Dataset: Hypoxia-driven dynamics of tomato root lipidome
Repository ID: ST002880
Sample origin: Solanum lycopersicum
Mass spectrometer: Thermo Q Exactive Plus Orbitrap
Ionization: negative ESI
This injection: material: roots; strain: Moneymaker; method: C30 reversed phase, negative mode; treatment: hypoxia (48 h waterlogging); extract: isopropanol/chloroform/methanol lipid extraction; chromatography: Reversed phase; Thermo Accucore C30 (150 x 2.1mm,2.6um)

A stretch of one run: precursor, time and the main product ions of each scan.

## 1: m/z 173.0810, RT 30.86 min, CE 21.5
59.0122 10
76.9573 3
78.9531 5
111.0802 53
112.9842 11
127.1114 4
129.0537 3
129.0909 6
129.8780 4
173.0809 100

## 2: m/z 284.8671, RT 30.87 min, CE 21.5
53.0166 2
112.9841 8
158.8892 11
198.7629 2
223.1509 2
252.8769 100
255.2331 2

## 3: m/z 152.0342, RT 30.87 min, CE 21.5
108.0442 6
109.0280 3
152.0341 100

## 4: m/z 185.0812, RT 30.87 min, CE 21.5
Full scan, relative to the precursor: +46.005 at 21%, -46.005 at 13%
59.0898 7
97.0644 9
123.0801 16
125.0962 36
138.8896 7
140.8986 65
141.0909 97
146.1449 8
156.8936 100
185.0811 75

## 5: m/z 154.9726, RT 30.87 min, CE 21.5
58.9899 12
60.9856 27
68.9942 17
101.0364 2
111.0435 2
111.0800 5
112.9842 100
154.9719 2

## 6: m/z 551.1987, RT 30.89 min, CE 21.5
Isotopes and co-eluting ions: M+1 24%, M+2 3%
68.9942 11
112.9842 100

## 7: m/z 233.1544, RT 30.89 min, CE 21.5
112.9841 12
137.0036 2
138.9987 30
159.8927 4
188.9417 9
200.8656 6
200.9397 10
201.8638 2
201.9400 10
233.1550 100

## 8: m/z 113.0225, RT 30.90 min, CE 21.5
59.0487 2
68.9942 100

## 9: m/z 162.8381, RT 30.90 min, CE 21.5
58.0384 2
75.8917 2
90.1205 2
118.9911 8
119.0491 7
135.0073 2
162.8382 100

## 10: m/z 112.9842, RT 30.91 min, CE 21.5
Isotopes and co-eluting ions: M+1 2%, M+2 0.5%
68.9942 100
69.9063 3
112.9841 9

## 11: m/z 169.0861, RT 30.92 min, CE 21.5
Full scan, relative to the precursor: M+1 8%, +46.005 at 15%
71.0487 11
83.0486 5
97.0643 7
123.0801 5
125.0593 6
125.0958 100
131.0674 2
134.8935 4
159.9577 3
169.0859 38

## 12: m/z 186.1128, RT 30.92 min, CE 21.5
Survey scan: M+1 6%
70.0699 13
70.0740 4
112.9841 4
125.0958 51
142.1230 2
142.8967 8
148.8640 3
158.8918 11
169.0858 3
186.1126 100
